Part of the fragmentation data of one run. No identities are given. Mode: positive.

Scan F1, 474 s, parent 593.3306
pk 89.0571 4; pk 102.0713 3; pk 142.9493 3; pk 148.9567 3; pk 149.0581 4; pk 199.0923 3; pk 210.0110 3; pk 219.1376 3; pk 258.0034 4; pk 281.3024 3; pk 310.3143 9; pk 365.3681 3; pk 369.1490 5; pk 421.3484 4; pk 451.2466 3; pk 463.1893 9; pk 464.1850 3; pk 494.8076 3; pk 519.2581 3; pk 537.2291 5; pk 537.2723 15; pk 538.1204 3; pk 538.2623 4; pk 539.2887 4; pk 590.4013 7; pk 590.9120 5; pk 591.3976 22; pk 593.3298 100

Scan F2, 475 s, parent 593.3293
pk 105.0338 8; pk 107.0834 9; pk 111.0819 11; pk 113.0947 8; pk 129.0896 12; pk 169.1036 10; pk 183.2244 12; pk 229.1434 11; pk 257.0271 16; pk 257.0586 11; pk 265.1418 9; pk 310.3113 21; pk 327.3319 8; pk 351.3161 11; pk 403.3589 8; pk 425.1528 8; pk 427.7051 10; pk 465.2084 8; pk 537.2605 16; pk 547.3902 8; pk 550.1035 9; pk 557.4045 8; pk 582.3670 13; pk 590.4214 11; pk 590.9144 9; pk 591.3498 16; pk 591.3978 25; pk 593.3310 100

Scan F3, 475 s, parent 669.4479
pk 115.0709 8; pk 177.1141 6; pk 181.0961 6; pk 185.1118 9; pk 232.9870 8; pk 233.1732 7; pk 235.1481 8; pk 243.1551 14; pk 244.1652 6; pk 302.2048 8; pk 312.2980 7; pk 313.2292 6; pk 325.1986 10; pk 335.0546 7; pk 365.1382 6; pk 407.2026 30; pk 481.2789 6; pk 499.2431 8; pk 505.3271 7; pk 599.3111 7; pk 617.3007 7; pk 665.4346 6; pk 666.4410 42; pk 666.9520 7; pk 667.4804 28; pk 667.5167 20; pk 667.6118 8; pk 669.4499 100

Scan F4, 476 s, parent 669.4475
pk 115.0749 5; pk 151.0025 6; pk 169.0101 5; pk 179.0770 5; pk 186.1324 5; pk 207.0035 6; pk 215.1656 5; pk 244.1693 7; pk 271.0760 7; pk 272.1828 7; pk 311.2943 8; pk 311.3160 7; pk 313.1919 5; pk 325.1972 15; pk 357.2621 7; pk 360.2506 6; pk 365.1332 13; pk 401.2181 8; pk 407.2022 15; pk 437.2347 5; pk 503.3264 5; pk 577.3035 6; pk 577.3286 7; pk 665.5003 5; pk 666.4378 34; pk 667.4692 20; pk 667.5100 13; pk 669.4470 100

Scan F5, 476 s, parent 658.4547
pk 81.0301 29; pk 99.0790 26; pk 115.0739 100; pk 117.0894 38; pk 143.1062 13; pk 175.1366 14; pk 177.1185 14; pk 185.1158 51; pk 186.1222 22; pk 214.1365 30; pk 215.1433 18; pk 233.1738 15; pk 243.1555 22; pk 244.1684 18; pk 249.0494 12; pk 251.1341 13; pk 272.1747 29; pk 273.1861 14; pk 329.1951 12; pk 333.3018 15; pk 379.1380 12; pk 387.2337 14; pk 436.2043 14; pk 453.2198 12; pk 503.3227 23; pk 509.2727 20; pk 561.3682 13; pk 643.4609 39

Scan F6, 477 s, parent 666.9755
pk 99.0774 6; pk 115.0758 17; pk 117.0895 12; pk 177.1644 7; pk 279.0565 6; pk 295.2273 7; pk 296.2234 5; pk 301.2080 5; pk 311.2904 7; pk 313.2337 8; pk 313.2600 5; pk 325.2040 6; pk 357.2537 29; pk 357.7766 6; pk 365.1337 9; pk 367.3472 5; pk 387.2328 6; pk 389.1706 5; pk 393.1935 5; pk 437.2322 6; pk 524.3730 5; pk 663.4502 15; pk 663.7675 6; pk 663.9336 5; pk 664.4609 6; pk 665.3443 8; pk 665.4401 100; pk 666.9792 6

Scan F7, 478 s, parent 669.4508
pk 89.0601 8; pk 101.0943 12; pk 115.0782 11; pk 169.0192 16; pk 173.0582 7; pk 197.0119 19; pk 198.0157 14; pk 214.1280 13; pk 243.1579 10; pk 271.0804 8; pk 273.1817 9; pk 313.2380 9; pk 324.1057 7; pk 325.1914 7; pk 331.2397 7; pk 338.1388 7; pk 357.2589 7; pk 365.1309 22; pk 387.2293 9; pk 401.2048 9; pk 401.2998 7; pk 563.3239 8; pk 665.4181 9; pk 666.4453 20; pk 666.5048 7; pk 666.9745 11; pk 667.4651 14; pk 669.4495 100

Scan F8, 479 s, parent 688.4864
pk 81.0290 25; pk 87.0410 13; pk 99.0792 12; pk 117.0897 100; pk 141.0182 15; pk 151.0014 12; pk 175.1324 77; pk 176.1412 14; pk 178.9938 13; pk 186.0846 13; pk 186.1216 88; pk 197.0045 18; pk 215.1465 41; pk 233.1734 38; pk 244.1564 14; pk 273.1787 12; pk 273.6958 22; pk 291.2057 15; pk 331.2110 13; pk 371.1266 13; pk 389.2395 13; pk 479.2603 30; pk 506.3576 13; pk 563.3797 13; pk 633.3032 14; pk 685.4293 26; pk 685.4851 28; pk 688.4813 25

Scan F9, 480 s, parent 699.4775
pk 81.0309 5; pk 117.0894 6; pk 159.1388 3; pk 175.1319 6; pk 186.1225 6; pk 215.1441 4; pk 244.1581 2; pk 273.1981 3; pk 273.6963 6; pk 274.1354 2; pk 302.2135 4; pk 315.3270 2; pk 331.2288 4; pk 337.1024 2; pk 391.2608 2; pk 401.2504 2; pk 425.3084 2; pk 505.3455 3; pk 540.4653 2; pk 679.4608 4; pk 688.4990 3; pk 692.4343 2; pk 695.7826 2; pk 696.5381 3; pk 696.9924 10; pk 697.3602 2; pk 697.4993 13; pk 699.4774 100

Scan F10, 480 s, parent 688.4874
pk 81.0313 19; pk 101.0953 16; pk 115.0746 14; pk 117.0901 72; pk 157.1056 14; pk 157.1309 13; pk 169.0154 23; pk 175.1343 72; pk 186.1021 19; pk 186.1231 100; pk 215.1455 50; pk 233.1712 36; pk 244.1649 50; pk 255.1580 17; pk 273.1855 17; pk 273.6959 17; pk 291.2145 27; pk 302.2065 34; pk 302.7130 18; pk 447.2971 20; pk 479.2575 15; pk 497.2726 20; pk 563.3673 19; pk 603.4118 14; pk 679.4562 20; pk 685.4479 24; pk 685.4884 39; pk 686.4838 13

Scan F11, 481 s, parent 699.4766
pk 99.0755 2; pk 117.0928 8; pk 159.1418 2; pk 175.1317 5; pk 177.1285 2; pk 186.1220 5; pk 215.1439 8; pk 273.1884 5; pk 273.6994 4; pk 293.2004 2; pk 302.2088 4; pk 331.2080 2; pk 331.2346 2; pk 331.7372 2; pk 401.2412 2; pk 402.2308 2; pk 405.2344 2; pk 447.2973 3; pk 487.3493 2; pk 506.3389 3; pk 621.4100 4; pk 679.4662 3; pk 688.4881 3; pk 688.9856 3; pk 696.4791 2; pk 697.0032 14; pk 697.5104 9; pk 699.4810 100

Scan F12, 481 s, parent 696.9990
pk 81.0317 19; pk 99.0768 13; pk 101.0966 23; pk 117.0894 44; pk 118.0880 15; pk 157.1221 19; pk 175.1004 17; pk 175.1288 31; pk 215.1476 20; pk 233.1730 34; pk 244.1691 31; pk 251.1418 13; pk 255.1527 16; pk 273.1882 29; pk 302.2079 38; pk 311.2939 13; pk 331.2421 20; pk 360.7487 23; pk 368.7452 13; pk 389.2544 34; pk 505.3339 13; pk 563.3711 19; pk 635.8106 12; pk 685.9998 33; pk 688.4964 24; pk 694.5154 12; pk 695.4838 19; pk 696.9987 100

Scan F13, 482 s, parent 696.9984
pk 83.0838 11; pk 117.0895 38; pk 175.1335 30; pk 186.1218 20; pk 215.1553 26; pk 233.1486 11; pk 233.1708 17; pk 243.1583 10; pk 244.1666 46; pk 273.1891 42; pk 302.2023 17; pk 311.2914 30; pk 313.2021 12; pk 331.2216 9; pk 371.2325 15; pk 387.2415 15; pk 389.2517 30; pk 447.2906 15; pk 505.3323 33; pk 563.3777 15; pk 621.4243 16; pk 633.5004 13; pk 679.4515 11; pk 688.4907 26; pk 688.9897 25; pk 693.4249 9; pk 694.5135 24; pk 696.9991 100

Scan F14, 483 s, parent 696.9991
pk 101.0980 22; pk 117.0882 79; pk 175.1321 31; pk 183.1024 15; pk 186.1215 21; pk 215.1463 30; pk 244.1664 45; pk 273.1899 29; pk 302.2151 18; pk 311.2955 24; pk 312.2962 21; pk 360.2451 21; pk 360.7444 16; pk 389.2533 38; pk 447.2887 27; pk 505.3302 39; pk 545.3602 17; pk 563.3756 28; pk 621.4237 33; pk 679.4481 32; pk 679.4854 17; pk 681.4971 16; pk 688.4885 25; pk 688.9829 36; pk 693.4635 19; pk 694.5002 16; pk 695.4219 16; pk 697.0029 100

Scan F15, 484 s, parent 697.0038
pk 101.0944 26; pk 115.0752 44; pk 117.0912 66; pk 175.1321 70; pk 186.1250 48; pk 206.1454 17; pk 215.1482 25; pk 233.1770 19; pk 244.1655 61; pk 273.1910 52; pk 291.2122 16; pk 302.2091 28; pk 311.2949 54; pk 313.1997 19; pk 331.2326 16; pk 371.2361 19; pk 389.2519 53; pk 418.2953 24; pk 503.3196 16; pk 505.3348 27; pk 563.3687 34; pk 621.4384 16; pk 622.4293 16; pk 679.4615 19; pk 688.9838 40; pk 694.5084 23; pk 695.4750 19; pk 696.9968 100

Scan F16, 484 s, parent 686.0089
pk 81.0291 13; pk 87.0422 11; pk 99.0798 33; pk 115.0728 20; pk 117.0890 100; pk 157.1052 16; pk 159.1351 15; pk 175.1328 35; pk 178.1255 10; pk 186.1218 56; pk 215.1433 42; pk 233.1818 17; pk 244.1623 21; pk 255.1521 13; pk 273.1858 33; pk 302.7162 10; pk 331.2113 10; pk 360.7568 11; pk 369.2257 11; pk 389.2472 14; pk 447.2896 19; pk 505.3370 11; pk 563.3754 31; pk 621.4237 23; pk 622.4225 11; pk 679.4495 13; pk 683.4731 10; pk 683.5203 11

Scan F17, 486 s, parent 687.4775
pk 81.0313 38; pk 101.0940 19; pk 115.0745 75; pk 117.0898 100; pk 175.1308 69; pk 185.1180 54; pk 186.1220 51; pk 206.1458 29; pk 214.1403 62; pk 215.1461 80; pk 231.1548 20; pk 233.1723 58; pk 244.1659 70; pk 245.1456 21; pk 291.2151 22; pk 299.7402 20; pk 302.2100 21; pk 313.1987 26; pk 387.2311 26; pk 390.2499 20; pk 407.3040 24; pk 447.2925 34; pk 505.3333 24; pk 563.3688 25; pk 679.4575 22; pk 679.4792 22; pk 685.4444 25; pk 685.4989 37

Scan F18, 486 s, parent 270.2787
pk 83.0835 6; pk 85.0803 3; pk 121.1005 2; pk 149.0963 3; pk 170.0918 2; pk 174.1068 2; pk 253.2675 2; pk 270.2769 100

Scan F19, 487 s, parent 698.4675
pk 97.0566 6; pk 109.0977 5; pk 115.0744 15; pk 117.0917 14; pk 129.0672 6; pk 157.1033 5; pk 209.1590 6; pk 227.1344 6; pk 227.1971 5; pk 243.1605 6; pk 245.1742 5; pk 273.1804 8; pk 309.2815 8; pk 311.1866 6; pk 311.2848 13; pk 321.0580 5; pk 329.1902 7; pk 349.1808 6; pk 369.2273 5; pk 401.2330 7; pk 403.2201 6; pk 659.4355 6; pk 679.4525 8; pk 683.6237 6; pk 695.4644 11; pk 695.9941 24; pk 696.4945 19; pk 698.4703 100

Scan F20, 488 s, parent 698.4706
pk 99.0823 10; pk 115.0746 8; pk 117.0911 18; pk 131.0863 10; pk 171.9784 6; pk 186.1247 11; pk 215.1465 7; pk 233.1751 11; pk 243.1565 7; pk 273.1837 7; pk 304.2409 7; pk 321.0586 10; pk 366.0242 8; pk 384.3228 45; pk 385.3193 11; pk 389.2511 9; pk 401.3546 24; pk 415.2202 7; pk 447.3018 9; pk 665.6017 29; pk 666.5900 16; pk 679.4665 7; pk 682.5052 6; pk 683.6081 15; pk 684.6200 8; pk 695.9881 14; pk 696.5058 7; pk 698.4718 100

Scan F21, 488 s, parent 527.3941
pk 79.0524 36; pk 83.0742 51; pk 86.1054 39; pk 102.0932 52; pk 125.0580 33; pk 135.1089 46; pk 140.1188 33; pk 147.1171 48; pk 151.1176 46; pk 164.0981 41; pk 171.0227 51; pk 245.1344 100; pk 259.1561 35; pk 265.1382 35; pk 288.9916 36; pk 302.9484 35; pk 311.2357 45; pk 325.2732 43; pk 342.3166 80; pk 371.1482 35; pk 449.3847 35; pk 483.4020 46; pk 496.1684 49; pk 499.1519 42; pk 524.3782 74; pk 524.6030 87; pk 525.3616 42; pk 525.4221 77

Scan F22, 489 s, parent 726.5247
pk 79.0535 10; pk 81.0288 9; pk 99.0817 15; pk 117.0899 36; pk 175.1330 33; pk 176.1359 11; pk 186.1192 17; pk 215.1380 31; pk 233.1713 13; pk 255.1628 9; pk 266.0963 9; pk 273.1983 10; pk 291.2173 10; pk 415.2498 9; pk 505.3464 11; pk 512.4168 9; pk 593.3159 11; pk 621.3184 12; pk 722.9785 9; pk 723.3918 59; pk 723.4923 32; pk 723.5994 100; pk 724.3340 9; pk 724.4000 33; pk 724.4717 60; pk 724.6104 62; pk 724.9786 39; pk 726.5145 31

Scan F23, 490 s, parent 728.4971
pk 99.0798 5; pk 117.0882 13; pk 124.9977 3; pk 141.1626 3; pk 175.1329 5; pk 186.1275 3; pk 244.1651 4; pk 271.2701 3; pk 273.1879 3; pk 298.3090 2; pk 313.1974 4; pk 357.2803 3; pk 389.2649 4; pk 429.2854 3; pk 505.3321 3; pk 563.9037 5; pk 676.1695 3; pk 717.4989 3; pk 724.4843 5; pk 724.6005 3; pk 724.9666 6; pk 725.4052 5; pk 725.4760 18; pk 725.5933 3; pk 726.0214 22; pk 726.3967 3; pk 726.5223 11; pk 728.4980 100

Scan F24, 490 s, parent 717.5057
pk 76.0741 10; pk 81.0301 17; pk 101.0943 11; pk 115.0758 22; pk 117.0894 100; pk 175.0842 10; pk 175.1308 60; pk 186.1267 20; pk 213.1734 10; pk 215.1457 40; pk 233.1413 11; pk 233.1725 32; pk 244.1638 14; pk 262.1779 11; pk 291.2054 10; pk 302.2049 15; pk 313.2669 11; pk 331.7385 13; pk 407.3667 10; pk 429.2932 15; pk 465.3348 11; pk 524.3989 15; pk 525.2676 11; pk 545.3654 13; pk 679.4626 13; pk 714.4849 22; pk 715.5364 21; pk 717.5050 24

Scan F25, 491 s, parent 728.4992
pk 99.0790 3; pk 115.0783 2; pk 117.0906 10; pk 175.1320 5; pk 186.1253 5; pk 215.1447 8; pk 233.1783 3; pk 244.1615 4; pk 273.1913 2; pk 274.1883 3; pk 302.2082 3; pk 311.2085 2; pk 331.2110 3; pk 367.7726 2; pk 389.2505 4; pk 429.2835 2; pk 505.3445 3; pk 621.4010 2; pk 680.4653 2; pk 717.5052 2; pk 718.0026 2; pk 724.9751 6; pk 725.4080 4; pk 725.4839 6; pk 725.9058 2; pk 726.0223 16; pk 726.5234 19; pk 728.5000 100

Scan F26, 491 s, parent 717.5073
pk 81.0284 27; pk 99.0788 20; pk 115.0745 10; pk 117.0892 100; pk 157.1037 17; pk 175.1331 60; pk 176.1320 11; pk 186.1222 38; pk 204.1515 11; pk 215.1438 43; pk 233.1754 61; pk 244.1666 43; pk 255.1636 10; pk 273.1920 17; pk 291.2195 12; pk 331.2296 21; pk 338.1305 12; pk 357.7612 13; pk 360.2467 11; pk 367.2636 15; pk 389.2506 33; pk 407.3003 12; pk 505.3333 16; pk 554.4760 10; pk 563.3708 15; pk 679.4506 17; pk 715.5163 13; pk 717.5068 16

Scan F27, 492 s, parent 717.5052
pk 81.0294 34; pk 99.0804 23; pk 108.0856 18; pk 115.0731 15; pk 117.0895 100; pk 157.1028 43; pk 175.1321 90; pk 186.1236 80; pk 215.1476 60; pk 233.1752 48; pk 235.1554 15; pk 244.1655 50; pk 270.7158 14; pk 273.1885 62; pk 291.2236 21; pk 302.2088 37; pk 313.1991 17; pk 328.7533 18; pk 331.2122 27; pk 360.7564 15; pk 389.2508 31; pk 447.2911 24; pk 487.3221 17; pk 505.3352 27; pk 563.3729 17; pk 564.3772 15; pk 621.4203 24; pk 679.4590 35

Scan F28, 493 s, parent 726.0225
pk 81.0301 21; pk 87.0419 16; pk 108.0858 15; pk 117.0901 45; pk 157.1029 16; pk 175.1329 50; pk 186.1227 31; pk 215.1447 28; pk 233.1763 26; pk 244.1678 17; pk 273.1880 36; pk 302.2214 15; pk 331.2307 22; pk 389.2550 25; pk 447.2918 22; pk 505.3278 34; pk 563.3753 29; pk 593.3191 17; pk 621.3195 18; pk 621.4193 15; pk 717.5062 31; pk 718.0218 17; pk 723.3901 39; pk 723.4783 34; pk 723.5750 19; pk 724.3973 29; pk 724.4722 92; pk 726.0217 100

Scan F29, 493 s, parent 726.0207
pk 87.0436 14; pk 99.0792 26; pk 101.0953 24; pk 115.0746 21; pk 117.0893 54; pk 175.1321 63; pk 186.1233 15; pk 215.1466 17; pk 233.1702 16; pk 244.1648 43; pk 273.1892 31; pk 302.2063 30; pk 331.2061 15; pk 447.2964 25; pk 505.3311 25; pk 506.3316 15; pk 563.3755 34; pk 621.4168 19; pk 679.4592 23; pk 717.5084 16; pk 718.0082 40; pk 722.6016 17; pk 723.3939 87; pk 723.4813 61; pk 723.5847 21; pk 724.3983 40; pk 724.4682 82; pk 726.0224 100

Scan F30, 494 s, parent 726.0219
pk 99.0801 16; pk 115.0747 15; pk 117.0901 36; pk 157.1040 16; pk 157.1238 15; pk 175.1321 40; pk 186.1262 14; pk 233.1754 13; pk 244.1629 17; pk 273.1892 12; pk 302.2040 11; pk 331.2372 14; pk 389.2616 20; pk 447.2959 18; pk 505.3413 28; pk 563.3825 18; pk 621.4194 14; pk 679.4678 16; pk 717.5032 18; pk 718.0019 17; pk 722.5853 19; pk 723.3942 100; pk 723.4901 37; pk 723.5566 16; pk 723.5911 15; pk 724.3995 40; pk 724.4684 35; pk 726.0236 73

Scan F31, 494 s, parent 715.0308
pk 81.0317 25; pk 99.0791 39; pk 101.0959 23; pk 108.0830 19; pk 117.0899 100; pk 157.1008 19; pk 157.1212 33; pk 175.1325 72; pk 186.1240 21; pk 206.1412 22; pk 215.1446 60; pk 233.1770 37; pk 244.1657 28; pk 273.1858 41; pk 291.2101 14; pk 313.2019 20; pk 331.2074 15; pk 331.2321 16; pk 389.2563 45; pk 447.2943 50; pk 505.3309 32; pk 563.3778 35; pk 621.4103 17; pk 622.4221 18; pk 679.4725 15; pk 680.4617 18; pk 711.5403 17; pk 712.5547 16

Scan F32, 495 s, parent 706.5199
pk 79.0645 10; pk 87.0424 24; pk 99.0794 16; pk 101.0957 37; pk 108.0846 38; pk 115.0740 21; pk 117.0906 100; pk 137.1078 17; pk 146.1102 12; pk 166.1272 36; pk 173.1170 13; pk 175.1324 99; pk 176.1401 10; pk 184.0709 9; pk 195.1502 13; pk 204.1543 53; pk 233.1741 100; pk 262.1963 44; pk 287.0315 8; pk 291.2194 28; pk 309.2247 14; pk 365.1391 39; pk 425.3016 14; pk 541.3890 9; pk 702.5389 9; pk 702.9662 19; pk 703.5344 30; pk 704.5465 9

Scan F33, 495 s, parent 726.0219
pk 99.0806 21; pk 115.0731 27; pk 117.0884 53; pk 175.1337 20; pk 186.1264 22; pk 215.1446 26; pk 233.1742 23; pk 244.1640 26; pk 270.7137 13; pk 273.1856 30; pk 331.2090 17; pk 337.1040 12; pk 389.2475 16; pk 415.3571 14; pk 447.2847 19; pk 447.8228 12; pk 505.3276 13; pk 563.3707 12; pk 667.3323 14; pk 717.5099 13; pk 718.0148 20; pk 723.3973 100; pk 723.4871 28; pk 723.5406 29; pk 724.3923 39; pk 724.4620 48; pk 724.5004 28; pk 726.0225 84

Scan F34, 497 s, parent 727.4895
pk 115.0741 10; pk 116.0743 5; pk 117.0894 10; pk 157.1212 5; pk 173.1161 5; pk 175.1331 11; pk 185.1138 5; pk 233.1736 6; pk 244.1653 8; pk 273.1880 6; pk 302.1998 5; pk 360.2407 5; pk 389.2437 4; pk 433.2563 8; pk 439.1482 4; pk 447.2958 4; pk 505.3337 7; pk 621.4267 5; pk 671.3553 7; pk 679.4580 5; pk 716.5170 5; pk 717.5172 9; pk 718.0118 6; pk 724.4745 20; pk 724.9925 12; pk 725.3925 6; pk 725.5114 21; pk 727.4907 100

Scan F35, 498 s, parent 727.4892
pk 81.0298 4; pk 115.0754 6; pk 117.0896 8; pk 118.0908 5; pk 175.1352 5; pk 186.1219 9; pk 215.1473 5; pk 243.1556 6; pk 273.1871 6; pk 313.2045 5; pk 337.1031 16; pk 389.2562 6; pk 445.2727 3; pk 447.2896 5; pk 505.3372 4; pk 506.3414 5; pk 563.3906 4; pk 671.3544 4; pk 717.5210 5; pk 717.9980 4; pk 723.4708 4; pk 724.3932 5; pk 724.4794 9; pk 724.9716 12; pk 725.0141 13; pk 725.4050 7; pk 725.5110 10; pk 727.4908 100

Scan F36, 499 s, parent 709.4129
pk 99.0767 2; pk 108.0861 3; pk 115.0744 4; pk 117.0899 4; pk 137.1009 2; pk 157.1181 3; pk 166.1260 2; pk 175.1304 3; pk 179.0360 2; pk 233.1765 4; pk 234.1772 2; pk 258.1650 2; pk 337.1210 4; pk 365.1354 10; pk 366.1413 2; pk 425.3230 2; pk 523.2103 2; pk 551.2809 2; pk 579.2769 3; pk 651.3380 2; pk 653.3540 4; pk 654.3503 2; pk 706.4630 2; pk 706.9666 3; pk 707.3126 3; pk 707.4008 26; pk 707.4666 4; pk 709.4137 100

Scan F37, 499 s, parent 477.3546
pk 95.0860 1; pk 109.1005 2; pk 121.1007 1; pk 125.1299 1; pk 137.1305 2; pk 149.1308 1; pk 173.0789 1; pk 177.1735 1; pk 187.1428 1; pk 223.1744 1; pk 242.2824 1; pk 275.2333 1; pk 314.2681 1; pk 337.0299 1; pk 337.1092 1; pk 353.9499 2; pk 367.2149 2; pk 369.8797 2; pk 426.3709 2; pk 441.7768 2; pk 443.3661 1; pk 443.4032 1; pk 444.3848 2; pk 444.9713 1; pk 475.2605 1; pk 475.3517 2; pk 475.4150 2; pk 477.3543 100

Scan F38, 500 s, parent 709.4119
pk 87.0416 1; pk 101.0707 1; pk 117.0905 4; pk 175.1333 4; pk 287.0313 1; pk 297.0226 1; pk 309.2379 1; pk 337.1075 2; pk 365.1326 5; pk 366.1264 1; pk 521.2025 1; pk 549.2601 1; pk 577.2510 1; pk 578.2638 1; pk 579.2801 2; pk 635.3414 1; pk 636.3520 1; pk 651.3329 3; pk 652.3460 1; pk 653.3499 7; pk 654.3661 2; pk 706.1645 1; pk 706.4534 1; pk 706.4894 1; pk 706.9614 1; pk 707.3986 36; pk 707.4832 3; pk 709.4140 100

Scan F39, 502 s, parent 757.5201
pk 81.0303 2; pk 99.0818 2; pk 101.0939 2; pk 117.0902 9; pk 157.1037 2; pk 175.1358 3; pk 186.1248 3; pk 233.1739 2; pk 244.1640 5; pk 273.1877 3; pk 291.2217 2; pk 302.2075 3; pk 305.1297 2; pk 313.1969 2; pk 331.2296 1; pk 365.1302 2; pk 389.2523 2; pk 417.2484 3; pk 473.3177 2; pk 564.3730 1; pk 621.3991 2; pk 679.4637 2; pk 747.0280 3; pk 754.4880 2; pk 755.0463 14; pk 755.4597 2; pk 755.5449 14; pk 757.5195 100

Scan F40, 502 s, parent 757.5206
pk 81.0317 2; pk 87.0445 2; pk 117.0901 4; pk 175.1342 2; pk 186.1235 1; pk 215.1426 5; pk 233.1715 3; pk 244.1678 3; pk 255.1576 1; pk 273.1902 3; pk 302.2112 3; pk 331.2234 1; pk 337.1051 1; pk 389.2494 2; pk 429.2835 2; pk 447.2848 2; pk 505.3378 3; pk 563.3792 2; pk 621.4210 2; pk 679.4604 2; pk 737.5037 2; pk 746.4921 1; pk 747.0170 2; pk 748.0348 1; pk 754.5495 1; pk 755.0363 17; pk 755.5475 11; pk 757.5216 100

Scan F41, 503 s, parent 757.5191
pk 99.0777 2; pk 101.0949 1; pk 117.0906 4; pk 175.1335 2; pk 186.1233 2; pk 215.1436 2; pk 233.1764 3; pk 244.1664 2; pk 273.1868 4; pk 302.2113 3; pk 331.2144 2; pk 360.2482 1; pk 389.2472 3; pk 447.2912 3; pk 503.3052 1; pk 505.3333 2; pk 506.3409 1; pk 563.3859 2; pk 564.3772 1; pk 621.4161 3; pk 679.4589 2; pk 737.5002 2; pk 746.5363 2; pk 747.0408 1; pk 755.0437 16; pk 755.4613 1; pk 755.5467 12; pk 757.5203 100

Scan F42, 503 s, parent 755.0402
pk 99.0800 12; pk 117.0902 37; pk 175.1330 44; pk 186.1217 15; pk 215.1441 17; pk 233.1727 17; pk 244.1652 29; pk 273.1881 21; pk 302.2045 14; pk 302.7065 10; pk 313.1949 11; pk 360.2534 10; pk 389.2473 13; pk 447.2956 25; pk 505.3327 19; pk 506.3325 10; pk 563.3752 22; pk 564.3806 9; pk 621.4302 23; pk 679.4632 12; pk 680.4715 9; pk 737.5004 22; pk 746.5270 9; pk 747.0344 17; pk 752.4937 9; pk 752.5632 9; pk 753.4747 11; pk 755.0413 100

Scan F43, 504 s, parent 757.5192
pk 99.0783 1; pk 115.0728 1; pk 117.0895 5; pk 157.1213 1; pk 175.1323 3; pk 186.1252 1; pk 215.1453 3; pk 233.1725 2; pk 244.1690 2; pk 273.1818 3; pk 302.2072 3; pk 313.2004 1; pk 331.2231 3; pk 389.2626 1; pk 447.2915 2; pk 505.3316 3; pk 563.3746 2; pk 621.4111 1; pk 622.4233 1; pk 679.4565 2; pk 737.5014 2; pk 746.5359 3; pk 747.0327 2; pk 747.5355 1; pk 754.5312 1; pk 755.0417 16; pk 755.5402 11; pk 757.5195 100

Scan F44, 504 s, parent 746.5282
pk 81.0304 24; pk 99.0784 43; pk 101.0950 23; pk 115.0759 18; pk 117.0902 100; pk 118.0938 13; pk 157.1045 20; pk 175.1316 61; pk 186.1224 62; pk 215.1445 49; pk 233.1766 39; pk 244.1649 75; pk 270.7052 13; pk 273.1861 76; pk 291.2209 21; pk 302.2056 36; pk 302.7162 13; pk 313.1971 16; pk 331.2267 26; pk 389.2544 27; pk 447.2938 41; pk 505.3309 37; pk 563.3745 31; pk 621.4216 30; pk 622.4268 14; pk 679.4651 19; pk 737.4960 15; pk 746.5292 15

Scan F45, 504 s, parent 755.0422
pk 115.0740 13; pk 117.0907 57; pk 175.1325 36; pk 186.1221 11; pk 215.1471 12; pk 233.1712 17; pk 244.1660 26; pk 273.1843 32; pk 302.2079 24; pk 313.1987 11; pk 331.2233 15; pk 365.1384 9; pk 389.2537 22; pk 390.2489 9; pk 429.2837 12; pk 447.2937 32; pk 505.3359 31; pk 506.3412 9; pk 563.3746 37; pk 621.4219 34; pk 622.4156 10; pk 679.4580 27; pk 737.5121 13; pk 746.5272 30; pk 747.0311 12; pk 752.5637 25; pk 753.5030 10; pk 755.0444 100

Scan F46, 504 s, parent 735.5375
pk 87.0420 24; pk 99.0796 20; pk 101.0936 17; pk 108.0847 55; pk 115.0747 30; pk 117.0906 78; pk 118.0922 11; pk 137.1065 39; pk 140.0728 10; pk 157.1256 26; pk 166.1281 24; pk 173.1154 10; pk 175.1328 100; pk 195.1524 10; pk 204.1555 50; pk 224.1658 9; pk 233.1744 83; pk 262.1978 25; pk 291.2175 37; pk 320.2428 9; pk 337.1071 11; pk 349.2561 14; pk 367.2723 14; pk 465.3395 11; pk 541.3964 10; pk 570.4706 20; pk 571.4766 17; pk 733.5367 38

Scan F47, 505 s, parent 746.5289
pk 81.0299 22; pk 87.0417 11; pk 99.0785 32; pk 101.0958 33; pk 115.0741 20; pk 117.0898 100; pk 157.1024 29; pk 157.1225 16; pk 175.1326 49; pk 186.1233 63; pk 206.1393 16; pk 215.1444 73; pk 233.1748 58; pk 234.1746 10; pk 244.1647 71; pk 270.7111 11; pk 273.1873 67; pk 302.2096 42; pk 331.2281 31; pk 389.2529 20; pk 447.2923 26; pk 448.2938 9; pk 505.3359 31; pk 563.3771 37; pk 621.4195 19; pk 679.4606 25; pk 737.5070 24; pk 746.5260 11

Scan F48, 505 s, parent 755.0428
pk 99.0788 10; pk 115.0748 13; pk 117.0905 33; pk 157.1202 9; pk 175.1326 33; pk 186.1241 18; pk 215.1446 11; pk 233.1734 14; pk 244.1621 21; pk 273.1880 25; pk 302.2114 17; pk 313.2003 10; pk 331.2057 9; pk 331.2264 10; pk 360.2509 16; pk 389.2545 16; pk 447.2926 22; pk 505.3394 18; pk 563.3818 19; pk 564.3840 9; pk 621.4241 18; pk 679.4544 14; pk 737.5001 12; pk 746.5334 17; pk 747.0431 14; pk 752.5768 10; pk 753.0632 11; pk 755.0456 100

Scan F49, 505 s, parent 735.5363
pk 87.0428 49; pk 99.0787 34; pk 101.0970 16; pk 108.0844 36; pk 115.0741 34; pk 117.0891 100; pk 118.0925 14; pk 135.1035 10; pk 137.1079 24; pk 157.1208 31; pk 166.1288 27; pk 175.1322 96; pk 204.1533 55; pk 233.1738 99; pk 262.1947 39; pk 263.1947 10; pk 291.2169 50; pk 291.7202 14; pk 309.2273 14; pk 320.2409 13; pk 349.2587 10; pk 367.2802 10; pk 425.3133 10; pk 483.3420 10; pk 570.4777 39; pk 571.4719 33; pk 599.4209 11; pk 733.5427 37

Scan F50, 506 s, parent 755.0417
pk 87.0424 11; pk 117.0904 49; pk 157.1058 11; pk 159.1395 9; pk 175.1329 28; pk 186.1252 10; pk 215.1453 31; pk 233.1753 22; pk 273.1872 27; pk 302.2067 15; pk 331.2077 9; pk 331.2317 13; pk 389.2509 22; pk 447.2898 28; pk 505.3424 17; pk 563.3801 28; pk 621.4200 32; pk 622.4252 13; pk 679.4586 21; pk 680.4697 14; pk 737.5152 16; pk 746.5312 26; pk 747.0272 15; pk 751.5370 11; pk 752.5607 18; pk 753.0756 14; pk 753.4922 17; pk 755.0430 100

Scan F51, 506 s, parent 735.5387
pk 87.0426 28; pk 99.0801 21; pk 101.0931 10; pk 108.0839 44; pk 115.0746 61; pk 117.0911 74; pk 118.0921 10; pk 137.1044 27; pk 157.1210 21; pk 166.1265 13; pk 175.1337 100; pk 176.1381 7; pk 195.1500 21; pk 204.1536 59; pk 233.1766 76; pk 234.1797 7; pk 262.1957 41; pk 291.2172 34; pk 292.2169 8; pk 309.2263 7; pk 337.1104 15; pk 367.2762 15; pk 425.3029 13; pk 541.3816 9; pk 570.4817 14; pk 571.4739 8; pk 733.4904 29; pk 733.5519 10

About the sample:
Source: Homo sapiens
Instrument: maXis
Run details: material: feces
Dataset: Danone fermentation study
